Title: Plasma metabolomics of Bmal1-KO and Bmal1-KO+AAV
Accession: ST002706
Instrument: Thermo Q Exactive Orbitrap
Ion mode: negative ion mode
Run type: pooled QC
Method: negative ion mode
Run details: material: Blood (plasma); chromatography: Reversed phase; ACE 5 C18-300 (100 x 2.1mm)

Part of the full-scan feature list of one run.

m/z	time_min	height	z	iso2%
116.928	0.05	5.8e7	-	-
117.928	0.05	6.6e6	-	-
115.921	0.05	3.2e6	-	-
114.934	0.05	3.0e6	-	-
118.927	0.05	1.6e6	-	-
99.925	0.05	4.8e5	1	-
340.000	0.05	3.0e5	1	13
826.560	0.06	1.9e6	1	23
830.591	0.06	1.6e6	1	13
802.560	0.06	8.1e5	1	-
804.574	0.06	6.3e5	1	13
207.918	0.06	5.6e5	1	-
203.936	0.06	4.6e5	-	-
852.575	0.06	3.9e5	1	-
854.590	0.06	3.5e5	1	-
129.976	0.06	3.0e5	-	-
572.131	0.06	2.8e5	-	-
178.815	0.06	2.7e5	-	-
337.311	0.06	2.0e5	-	-
224.908	0.06	1.9e5	-	-
163.929	0.06	4.1e5	-	-
213.056	0.07	4.6e5	-	-
305.082	0.07	4.1e5	-	-
137.024	0.07	3.2e5	-	-
229.050	0.07	2.0e5	-	-
134.865	0.07	2.6e6	-	-
132.868	0.07	2.4e6	-	-
180.899	0.07	2.0e6	1	33
136.910	0.07	1.4e6	-	-
258.915	0.07	1.0e6	1	9
170.871	0.07	9.8e5	-	-
136.863	0.07	8.7e5	-	-
231.931	0.07	8.1e5	1	3
126.881	0.07	7.2e5	-	-
207.931	0.07	7.0e5	1	-
172.868	0.07	6.3e5	-	-
138.907	0.07	4.9e5	-	-
326.903	0.07	4.8e5	1	15
162.839	0.07	4.6e5	-	-
160.842	0.07	4.6e5	-	-
128.878	0.07	4.4e5	-	-
187.942	0.07	3.9e5	-	-
394.890	0.07	2.4e5	-	-
472.833	0.07	2.4e5	1	19
179.936	0.07	2.3e5	-	-
148.919	0.07	2.2e5	-	-
307.855	0.07	2.1e5	-	-
197.890	0.07	2.0e5	-	-
194.924	0.07	1.9e5	-	-
146.938	0.07	1.4e7	1	1
190.928	0.07	1.3e7	1	3
308.863	0.07	3.3e6	1	8
336.858	0.07	2.1e6	1	10
102.948	0.07	1.9e6	1	4
144.943	0.07	8.4e5	1	-
240.911	0.07	8.2e5	-	-
188.933	0.07	8.2e5	-	-
262.858	0.07	7.4e5	-	-
408.788	0.07	4.4e5	-	-
306.868	0.07	4.0e5	1	-
189.931	0.07	3.5e5	-	-
145.942	0.07	3.4e5	-	-
321.872	0.07	2.9e5	1	9
326.829	0.07	2.8e5	-	-
396.788	0.07	2.7e5	-	-
280.868	0.07	2.7e5	-	-
554.718	0.07	2.7e5	-	-
335.862	0.07	2.6e5	-	-
334.863	0.07	2.6e5	-	-
340.835	0.07	2.6e5	1	-
298.835	0.07	2.4e5	-	-
476.776	0.07	2.4e5	-	-
147.939	0.07	2.2e5	-	-
264.873	0.07	2.0e5	-	-
376.851	0.07	2.0e5	-	-
320.886	0.07	1.9e5	1	-
115.040	0.08	2.1e5	-	-
186.934	0.09	2.1e5	-	-
121.029	0.10	6.9e5	1	-
101.024	0.10	2.4e5	1	-
88.988	0.29	3.3e6	-	-
157.012	0.47	1.8e5	1	-
197.808	0.57	3.1e5	-	-
205.839	0.57	2.9e5	-	-
207.836	0.57	2.7e5	-	-
195.811	0.57	2.7e5	-	-
160.842	0.57	3.3e5	1	96
178.977	0.58	3.0e7	1	1
206.972	0.58	7.6e6	1	2
150.983	0.58	6.7e6	1	1
238.957	0.58	2.1e6	1	2
228.960	0.58	1.4e6	-	-
256.955	0.58	1.3e6	1	3
266.951	0.58	1.2e6	1	3
210.962	0.58	1.1e6	1	1
334.939	0.58	7.3e5	1	-
134.988	0.58	6.3e5	1	-
168.949	0.58	5.6e5	1	32
306.944	0.58	4.7e5	1	-
196.944	0.58	4.1e5	1	24
218.970	0.58	3.9e5	1	-
294.946	0.58	3.8e5	1	26
246.965	0.58	2.6e5	-	-
122.988	0.58	2.5e5	-	-
106.993	0.58	2.4e5	-	-
362.933	0.58	2.4e5	1	9
225.001	0.58	2.2e5	-	-
270.928	0.58	1.8e5	-	-
202.941	0.58	5.0e5	1	-
252.996	0.58	2.8e5	1	-
164.962	0.58	2.6e5	-	-
210.949	0.58	1.9e5	1	-
280.940	0.60	8.0e5	1	-
212.957	0.60	6.7e5	1	-
240.952	0.60	6.1e5	1	-
252.946	0.60	3.4e5	-	-
308.938	0.60	2.9e5	1	-
378.882	0.60	2.3e5	-	-
271.899	0.61	6.0e5	-	-
370.910	0.61	1.8e5	-	-
226.966	0.61	1.8e5	1	-
174.956	0.61	1.2e7	1	1
272.898	0.61	3.9e6	1	-
158.978	0.61	2.7e6	1	14
304.913	0.61	1.2e6	1	-
146.961	0.61	9.5e5	1	-
402.856	0.61	6.6e5	1	-
270.898	0.61	4.0e5	-	-
130.983	0.61	3.4e5	1	17
178.949	0.61	2.8e5	-	-
164.927	0.61	2.8e5	-	-
150.963	0.61	2.2e5	-	-
340.886	0.61	2.1e5	-	-
180.973	0.62	1.6e7	1	1
152.978	0.62	1.4e7	1	1
254.941	0.62	1.3e6	1	-
282.936	0.62	9.6e5	1	-
288.936	0.62	6.3e5	1	20
320.886	0.62	4.5e5	1	7
269.899	0.62	3.6e5	-	-
136.983	0.62	3.5e5	-	-
238.964	0.62	3.4e5	1	-
380.880	0.62	3.4e5	-	-
344.911	0.62	3.3e5	-	-
352.884	0.62	2.6e5	1	-
386.878	0.62	2.0e5	1	40
412.894	0.62	1.8e5	-	-
214.953	0.62	9.3e5	1	-
108.988	0.62	5.0e5	-	-
186.958	0.62	4.8e5	-	-
252.903	0.62	2.8e5	1	-
310.934	0.62	2.3e5	-	-
146.938	0.63	1.5e6	-	-
230.955	0.63	1.3e6	-	-
190.928	0.63	1.3e6	-	-
102.948	0.63	2.2e5	-	-
226.997	0.63	2.1e5	1	-
184.950	0.63	1.9e5	-	-
202.961	0.63	2.0e5	-	-
154.974	0.64	1.6e6	-	-
161.093	0.65	2.1e6	1	-
198.936	0.65	4.7e5	-	-
132.868	0.65	1.0e6	-	-
134.865	0.65	9.7e5	-	-
226.969	0.65	8.1e5	-	-
124.983	0.65	7.5e5	-	-
242.943	0.65	5.6e5	-	-
229.080	0.65	4.2e5	1	-
136.863	0.65	3.3e5	-	-
324.912	0.65	2.2e5	-	-
204.992	0.65	1.9e5	-	-
213.107	0.65	7.2e5	1	-
210.992	0.65	3.7e5	1	11
176.962	0.65	3.2e5	-	-
294.956	0.65	2.5e5	-	-
278.982	0.65	2.4e5	-	-
346.970	0.65	2.1e5	-	-
126.979	0.65	2.1e5	-	-
281.094	0.65	2.0e5	-	-
176.997	0.65	1.9e5	-	-
183.096	0.66	2.3e5	-	-
265.120	0.66	2.3e5	-	-
141.002	0.66	1.8e5	-	-
368.961	0.67	3.3e5	-	-
405.001	0.67	1.8e6	-	-
300.974	0.67	1.2e6	-	-
336.013	0.67	1.1e6	-	-
576.015	0.67	3.8e5	-	-
697.016	0.67	3.6e5	1	-
442.044	0.67	3.5e5	-	-
351.987	0.67	2.9e5	-	-
471.987	0.67	2.2e5	-	-
696.015	0.67	1.9e5	-	-
765.004	0.67	1.8e5	-	-
232.986	0.68	3.8e6	1	-
457.015	0.68	2.3e6	1	4
525.002	0.68	1.2e6	1	5
577.016	0.68	1.0e6	1	-
283.999	0.68	8.6e5	-	-
163.998	0.68	5.1e5	-	-
404.000	0.68	4.5e5	-	-
592.989	0.68	4.3e5	1	-
248.960	0.68	4.0e5	-	-
540.975	0.68	4.0e5	1	-
628.028	0.68	3.8e5	-	-
203.043	0.68	2.7e5	-	-
147.010	0.68	2.7e5	-	-
491.053	0.68	2.5e5	-	-
255.057	0.68	1.9e5	-	-
660.977	0.68	1.9e5	-	-
712.990	0.68	1.8e5	-	-
112.985	0.68	1.1e7	1	-
285.000	0.68	5.2e6	1	4
337.014	0.68	4.8e6	1	3
320.039	0.68	2.4e6	-	-
456.014	0.68	8.2e5	-	-
629.029	0.68	7.5e5	1	7
612.054	0.68	5.4e5	-	-
664.068	0.68	4.5e5	-	-
231.985	0.68	3.1e5	-	-
319.039	0.68	2.9e5	-	-
801.043	0.68	2.4e5	-	-
748.029	0.68	2.0e5	-	-
217.013	0.68	1.4e7	1	2
269.026	0.68	1.1e7	1	2
321.040	0.68	7.5e6	1	3
164.999	0.68	6.2e6	1	2
373.053	0.68	4.2e6	1	3
389.027	0.68	3.8e6	1	3
441.041	0.68	3.7e6	-	-
493.055	0.68	2.8e6	1	5
268.025	0.68	2.6e6	-	-
509.028	0.68	2.3e6	1	5
216.012	0.68	2.3e6	-	-
372.052	0.68	1.7e6	-	-
352.987	0.68	1.6e6	1	-
561.042	0.68	1.5e6	1	5
388.026	0.68	1.2e6	-	-
613.055	0.68	9.6e5	1	-
508.027	0.68	9.4e5	-	-
472.988	0.68	9.4e5	1	-
597.082	0.68	8.8e5	-	-
544.067	0.68	8.6e5	-	-
560.041	0.68	7.6e5	-	-
665.069	0.68	7.0e5	1	-
681.043	0.68	6.0e5	1	-
420.975	0.68	5.7e5	1	-
733.057	0.68	4.9e5	-	-
645.003	0.68	4.6e5	-	-
251.051	0.68	4.6e5	-	-
524.001	0.68	4.1e5	-	-
267.011	0.68	3.6e5	-	-
749.030	0.68	3.3e5	-	-
732.056	0.68	3.3e5	-	-
680.042	0.68	3.2e5	-	-
769.096	0.68	3.1e5	-	-
439.040	0.68	2.7e5	-	-
488.962	0.68	2.6e5	-	-
837.083	0.68	2.4e5	-	-
784.070	0.68	2.3e5	2	-
543.066	0.68	2.2e5	-	-
768.096	0.68	2.2e5	2	-
853.056	0.68	1.9e5	-	-
820.110	0.68	1.9e5	2	-
559.040	0.68	1.8e5	-	-
753.123	0.68	1.8e5	-	-
97.011	0.69	2.9e7	1	1
201.039	0.69	1.7e7	1	-
149.025	0.69	1.6e7	1	1
425.067	0.69	3.5e6	1	4
252.052	0.69	3.4e6	-	-
148.024	0.69	2.6e6	-	-
477.081	0.69	2.1e6	1	5
545.068	0.69	1.6e6	1	5
440.040	0.69	1.4e6	-	-
492.054	0.69	1.4e6	-	-
408.093	0.69	6.9e5	-	-
596.081	0.69	5.8e5	-	-
649.096	0.69	5.2e5	1	-
717.083	0.69	4.7e5	1	-
648.094	0.69	4.3e5	-	-
716.082	0.69	3.3e5	-	-
785.070	0.69	3.0e5	1	-
513.120	0.69	2.8e5	-	-
358.083	0.69	2.2e5	1	-
810.578	0.69	1.8e5	-	-
253.053	0.69	9.8e6	1	-
305.066	0.69	5.0e6	1	3
200.038	0.69	4.0e6	-	-
476.080	0.69	1.1e6	-	-
356.079	0.69	1.1e6	-	-
581.108	0.69	4.7e5	1	-
580.107	0.69	3.8e5	-	-
423.066	0.69	3.1e5	-	-
371.052	0.69	2.6e5	-	-
267.025	0.69	2.3e5	-	-
96.011	0.69	2.4e6	-	-
424.066	0.69	1.6e6	-	-
409.093	0.69	1.3e6	1	5
460.107	0.69	4.8e5	-	-
251.037	0.69	4.1e5	-	-
303.065	0.69	3.5e5	-	-
199.037	0.69	3.4e5	-	-
475.080	0.69	3.1e5	-	-
700.108	0.69	2.5e5	-	-
633.121	0.69	2.5e5	-	-
527.092	0.69	1.8e5	-	-
357.080	0.70	2.3e6	-	-
304.065	0.70	2.0e6	-	-
529.094	0.70	1.0e6	-	-
461.107	0.70	7.4e5	1	-
528.094	0.70	6.8e5	-	-
701.110	0.70	3.0e5	-	-
512.120	0.70	2.4e5	-	-
355.078	0.70	2.3e5	-	-
632.120	0.70	2.1e5	-	-
407.092	0.70	1.9e5	-	-
459.105	0.70	1.8e5	-	-
184.991	0.71	6.2e5	1	-
94.996	0.71	2.2e5	-	-
324.119	0.71	2.1e5	-	-
365.025	0.71	1.9e5	-	-
190.999	0.71	1.8e5	-	-
206.076	0.72	6.2e5	-	-
297.038	0.72	3.9e5	-	-
272.105	0.72	3.2e5	1	-
313.012	0.72	2.3e5	-	-
260.076	0.72	2.3e5	-	-
295.055	0.72	2.3e5	-	-
331.096	0.72	2.1e5	-	-
349.051	0.72	2.0e5	-	-
212.084	0.72	2.0e5	-	-
156.049	0.72	1.5e6	1	-
168.078	0.72	9.0e5	1	-
225.118	0.72	8.1e5	1	-
220.091	0.72	8.1e5	1	-
208.062	0.72	4.3e5	-	-
279.082	0.72	4.1e5	1	-
172.022	0.72	3.5e5	-	-
277.131	0.72	3.1e5	-	-
228.960	0.72	2.8e5	-	-
256.955	0.72	2.6e5	-	-
241.092	0.72	2.1e5	-	-
174.956	0.72	2.0e5	-	-
276.050	0.72	2.0e5	-	-
236.065	0.72	2.0e5	-	-
154.062	0.72	1.4e6	1	-
104.035	0.72	1.1e6	1	-
176.021	0.72	8.7e5	-	-
245.024	0.72	8.7e5	1	9
227.068	0.72	8.7e5	1	6
206.984	0.72	3.7e5	-	-
191.010	0.72	3.6e5	-	-
138.997	0.72	2.9e5	-	-
260.998	0.72	2.8e5	-	-
191.995	0.72	2.7e5	-	-
243.042	0.72	2.7e5	-	-
258.998	0.72	2.6e5	-	-
277.113	0.72	2.3e5	-	-
228.034	0.72	2.1e5	-	-
190.052	0.72	1.9e5	-	-
86.983	0.73	2.1e6	-	-
173.104	0.73	1.5e6	1	-
102.956	0.73	7.6e5	-	-
88.980	0.73	7.3e5	-	-
146.020	0.73	6.4e5	-	-
154.970	0.73	5.4e5	-	-
215.089	0.73	2.9e5	-	-
104.954	0.73	2.7e5	-	-
196.047	0.73	2.1e5	-	-
210.062	0.73	2.0e5	-	-
148.017	0.73	2.0e5	-	-
208.934	0.73	2.0e5	-	-
161.994	0.73	1.9e5	-	-
255.822	0.73	4.6e5	-	-
257.819	0.73	4.3e5	-	-
120.012	0.73	2.0e5	-	-
76.954	0.73	2.3e6	-	-
221.060	0.73	2.1e6	1	4
239.016	0.73	1.8e6	1	8
78.951	0.73	1.7e6	1	18
165.992	0.73	1.4e6	1	37
120.936	0.73	4.1e5	-	-
118.939	0.73	4.0e5	-	-
180.023	0.73	2.4e5	-	-
134.913	0.73	2.3e5	-	-
209.081	0.74	1.0e6	1	31
174.015	0.74	8.0e5	-	-
267.084	0.74	7.5e5	1	34
181.966	0.74	6.6e5	-	-
138.038	0.74	3.2e5	1	-
176.012	0.74	3.0e5	-	-
136.910	0.74	2.8e5	-	-
183.963	0.74	2.5e5	-	-
195.997	0.74	2.2e5	-	-
96.969	0.74	2.1e5	-	-
124.007	0.74	7.5e6	1	4
189.989	0.74	4.8e5	-	-
283.057	0.74	4.4e5	1	33
352.950	0.74	2.3e5	1	43
